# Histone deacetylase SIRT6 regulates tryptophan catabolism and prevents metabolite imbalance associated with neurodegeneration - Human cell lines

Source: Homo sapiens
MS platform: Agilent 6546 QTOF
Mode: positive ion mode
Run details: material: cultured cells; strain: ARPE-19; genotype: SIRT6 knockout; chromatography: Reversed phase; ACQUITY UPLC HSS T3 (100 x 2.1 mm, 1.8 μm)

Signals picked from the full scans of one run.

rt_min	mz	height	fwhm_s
11.61	229.191	2.2e4	5
11.61	104.070	1.9e4	264
11.63	180.135	5.0e4	5
11.63	394.294	2.2e4	5
11.67	251.125	4.5e4	6
11.67	409.178	2.6e4	5
11.69	236.164	2.8e4	5
11.69	133.105	2.0e4	360
11.71	255.158	1.4e5	5
11.71	272.186	1.0e5	6
11.71	277.140	8.9e4	5
11.71	249.205	6.5e4	6
11.71	300.216	6.2e4	6
11.71	239.164	4.4e4	8
11.71	293.114	4.2e4	4
11.71	266.232	2.3e4	6
11.74	172.169	9.3e4	6
11.74	930.983	2.9e4	179
11.76	214.089	1.4e5	6
11.76	351.213	8.1e4	5
11.76	455.383	3.3e4	5
11.76	228.195	1.9e4	5
11.80	270.315	1.0e5	6
11.80	225.148	2.2e4	6
11.80	613.330	2.1e4	149
11.80	931.485	2.0e4	184
11.82	118.093	3.3e4	5
11.84	337.234	3.1e4	6
11.84	299.182	2.6e4	5
11.86	367.152	8.9e4	5
11.86	389.135	6.9e4	5
11.86	349.142	4.3e4	5
11.86	981.496	4.1e4	145
11.86	201.184	3.0e4	9
11.86	454.154	1.9e4	164
11.86	613.664	1.9e4	142
11.88	704.356	2.1e4	144
11.88	90.055	2.1e4	370
11.90	292.102	4.2e4	160
11.90	654.667	2.4e4	117
11.92	309.225	5.3e4	5
11.92	287.243	3.1e4	5
11.94	61.039	8.7e4	321
11.94	229.119	3.1e4	5
11.94	933.506	2.3e4	177
11.97	300.289	7.2e4	6
11.97	658.236	5.3e4	164
11.97	325.104	3.5e4	5
11.99	304.175	1.3e5	5
11.99	332.206	9.1e4	5
11.99	113.059	3.6e4	6
12.01	277.179	9.7e4	5
12.01	919.993	5.3e4	172
12.01	262.143	3.2e4	5
12.01	201.196	2.4e4	5
12.03	251.161	4.7e4	5
12.03	137.132	3.8e4	6
12.03	211.169	2.0e4	8
12.05	295.187	6.0e4	5
12.05	290.232	2.9e4	4
12.07	309.203	5.3e4	5
12.07	980.994	4.2e4	144
12.07	654.332	2.2e4	134
12.09	371.326	2.5e4	5
12.09	157.122	2.5e4	6
12.11	372.309	5.6e4	5
12.11	194.117	2.2e4	313
12.15	446.310	4.6e4	5
12.15	189.091	2.3e4	5
12.17	449.148	5.5e4	10
12.17	186.185	5.2e4	5
12.19	466.174	3.0e4	10
12.19	471.129	2.2e4	9
12.22	242.284	2.1e4	11
12.24	223.096	9.9e4	5
12.24	245.078	8.1e4	5
12.24	177.054	5.3e4	5
12.24	229.120	2.3e4	5
12.26	380.255	4.2e4	5
12.26	367.142	1.8e4	113
12.28	256.299	3.0e4	8
12.28	910.485	1.9e4	148
12.30	311.184	3.3e4	5
12.30	333.166	2.6e4	5
12.30	918.685	1.9e4	180
12.30	327.007	1.8e4	6
12.32	221.153	4.6e4	6
12.32	220.145	2.0e4	5
12.34	209.153	2.4e4	6
12.34	265.188	2.0e4	5
12.36	228.195	5.6e4	5
12.38	774.947	2.8e4	162
12.40	409.174	5.6e4	5
12.42	89.008	4.9e4	129
12.45	789.465	1.5e5	5
12.45	497.332	7.7e4	5
12.45	515.319	7.4e4	5
12.45	788.963	4.6e4	168
12.45	237.106	4.4e4	5
12.45	493.337	3.6e4	5
